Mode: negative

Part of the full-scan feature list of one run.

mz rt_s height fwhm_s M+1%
223.104 382 1.1e1 3 -
190.930 382 8.1e0 4 -
215.873 382 4.1e0 5 -
712.027 382 1.1e1 4 -
438.037 382 8.1e0 4 -
100.935 384 1.6e1 3 -
134.993 385 1.1e1 10 -
492.096 385 1.0e1 4 -
173.872 385 1.1e1 10 -
663.276 385 7.1e0 3 -
127.870 386 1.5e1 4 -
102.949 386 2.5e1 25 -
100.942 386 1.1e1 4 -
645.266 387 1.5e1 5 -
145.931 387 1.1e1 6 -
162.984 388 1.5e1 12 -
162.845 388 9.1e0 5 -
117.921 389 1.1e1 4 -
160.899 391 5.1e0 5 -
262.854 392 9.1e0 5 -
127.870 393 8.1e0 3 -
187.850 393 5.1e0 5 -
129.866 393 5.1e0 4 -
649.286 395 1.0e1 7 -
604.352 395 8.1e0 4 -
146.940 396 1.8e1 3 -
173.877 396 1.1e1 6 -
103.917 396 1.1e1 4 -
135.902 396 8.1e0 11 -
709.389 397 5.8e0 4 -
469.170 397 5.1e0 4 -
100.931 398 1.5e1 12 -
178.976 398 1.3e1 4 -
163.867 398 5.4e0 8 -
134.985 398 1.0e1 3 -
122.896 398 6.1e0 11 -
206.977 399 1.3e1 5 -
118.944 399 5.1e0 7 -
127.869 399 1.3e1 9 -
174.886 399 8.1e0 4 -
103.921 400 1.2e1 3 -
134.895 400 1.1e1 6 -
169.882 400 4.1e0 5 -
705.268 400 4.1e0 8 -
739.265 400 3.0e0 3 -
101.941 401 7.1e0 4 -
444.139 401 2.2e1 6 -
172.830 401 4.1e0 3 -
148.902 401 2.0e0 5 -
145.931 402 1.4e1 10 -
162.986 402 1.4e1 5 -
677.287 402 1.0e1 7 -
163.856 402 7.1e0 7 -
369.761 402 2.0e0 3 -
793.388 402 2.0e0 5 -
118.996 402 9.1e0 8 -
178.981 403 1.3e1 7 -
125.875 403 2.1e1 4 -
127.873 403 1.4e1 5 -
104.926 404 4.1e0 3 -
129.873 404 4.1e0 5 -
701.261 404 3.0e0 2 -
550.708 404 3.0e0 6 -
134.984 405 1.2e1 7 -
144.919 405 1.1e1 8 -
103.920 406 1.4e1 4 -
176.849 406 4.1e0 2 -
491.076 406 3.0e0 2 -
335.791 406 2.0e0 3 -
892.355 406 2.0e0 4 -
506.122 406 1.3e1 3 -
159.861 406 5.1e0 4 -
603.347 407 1.3e1 5 -
751.416 407 4.1e0 5 -
114.939 407 9.1e0 13 -
677.267 408 7.1e0 6 -
225.895 408 6.1e0 4 -
125.878 410 2.7e1 6 -
162.840 410 1.3e1 3 -
160.841 410 9.1e0 6 -
135.902 410 9.1e0 8 -
197.814 410 6.1e0 4 -
137.905 411 3.0e0 8 -
100.935 411 1.6e1 17 -
134.989 411 1.4e1 13 -
134.893 411 1.0e1 3 -
101.945 411 3.0e0 5 -
206.976 412 1.6e1 7 -
103.918 412 1.4e1 4 -
172.863 412 8.3e0 5 -
457.812 412 4.1e0 6 -
119.920 412 3.0e0 4 -
146.938 413 1.3e1 14 -
101.937 413 6.1e0 3 -
124.898 413 5.1e0 4 -
178.981 413 1.1e1 11 -
787.530 413 2.0e0 4 -
123.901 414 7.1e0 2 -
112.988 414 5.1e0 5 -
161.896 414 3.0e0 4 -
604.340 414 3.0e0 5 -
115.921 415 2.5e1 21 -
125.932 415 9.1e0 4 -
190.928 415 6.1e0 4 -
164.842 415 4.1e0 6 -
157.864 415 7.1e0 3 -
170.838 415 6.1e0 3 -
217.857 416 9.4e0 4 -
123.874 416 4.1e0 4 -
750.387 416 2.0e0 5 -
174.872 416 1.1e1 4 -
103.926 416 1.0e1 5 -
585.325 416 4.1e0 3 -
207.834 417 5.1e0 3 -
440.836 418 3.0e0 4 -
613.293 418 2.0e0 4 -
135.906 419 1.2e1 5 -
145.929 419 1.1e1 4 -
159.881 419 6.7e0 4 -
101.945 419 7.7e0 6 -
144.921 419 6.6e0 3 -
168.843 419 4.1e0 6 -
123.898 420 6.1e0 5 -
122.888 420 5.1e0 11 -
229.019 421 4.1e0 5 -
784.434 421 3.0e0 4 -
162.981 421 1.1e1 3 -
125.875 422 2.6e1 19 -
173.870 422 1.0e1 6 -
940.352 422 2.0e0 5 -
573.293 422 2.0e0 3 -
145.935 423 1.2e1 3 -
705.258 423 7.1e0 5 -
229.013 423 3.0e0 4 -
179.865 423 2.0e0 4 -
378.785 424 6.1e0 3 -
268.812 424 2.0e0 3 -
144.922 425 1.6e1 4 -
603.343 425 7.1e0 7 -
134.896 425 8.4e0 3 -
229.023 426 4.1e0 3 -
186.845 426 3.0e0 4 -
218.861 426 1.2e1 4 -
129.877 426 6.1e0 7 -
178.977 427 8.1e0 4 -
146.940 427 1.6e1 2 -
168.832 427 5.1e0 6 -
141.868 427 4.1e0 2 -
150.909 428 5.1e0 3 -
103.918 428 1.2e1 4 -
207.914 428 2.0e0 5 -
112.985 429 7.1e0 8 -
174.875 430 9.5e0 5 -
136.890 430 6.1e0 3 -
272.796 430 5.1e0 4 -
188.853 430 4.1e0 5 -
119.916 430 3.0e0 5 -
162.986 431 1.5e1 8 -
157.861 431 5.1e0 5 -
164.836 431 3.0e0 3 -
104.925 431 3.0e0 5 -
161.862 431 1.1e1 4 -
676.300 431 3.0e0 6 -
178.979 432 1.2e1 3 -
197.807 432 6.1e0 6 -
117.931 432 2.0e1 7 -
114.935 432 1.2e1 8 -
134.990 432 1.2e1 2 -
207.835 432 1.0e1 3 -
134.890 433 1.0e1 5 -
125.929 433 8.6e0 11 -
229.017 433 6.1e0 5 -
128.927 433 6.1e0 6 -
125.876 434 2.6e1 3 -
143.868 434 3.0e0 4 -
102.951 434 2.4e1 11 -
146.945 434 1.2e1 4 -
172.831 434 5.6e0 4 -
206.970 435 2.1e1 6 -
118.927 435 6.4e0 5 -
229.014 435 6.1e0 3 -
344.866 435 6.1e0 2 -
123.905 435 4.1e0 16 -
547.361 435 4.1e0 4 -
112.982 436 5.1e0 5 -
241.799 436 3.0e0 5 -
174.877 436 1.0e1 4 -
218.873 436 8.1e0 6 -
101.940 436 6.4e0 4 -
118.989 437 5.1e0 4 -
817.463 437 2.0e0 4 -
163.831 438 3.0e0 5 -
160.840 438 7.1e0 5 -
152.905 438 5.1e0 8 -
547.326 439 2.0e0 4 -
115.921 439 2.9e1 16 -
162.842 439 7.1e0 3 -
156.876 440 2.0e0 7 -
187.986 441 4.1e0 4 -
178.884 441 3.0e0 5 -
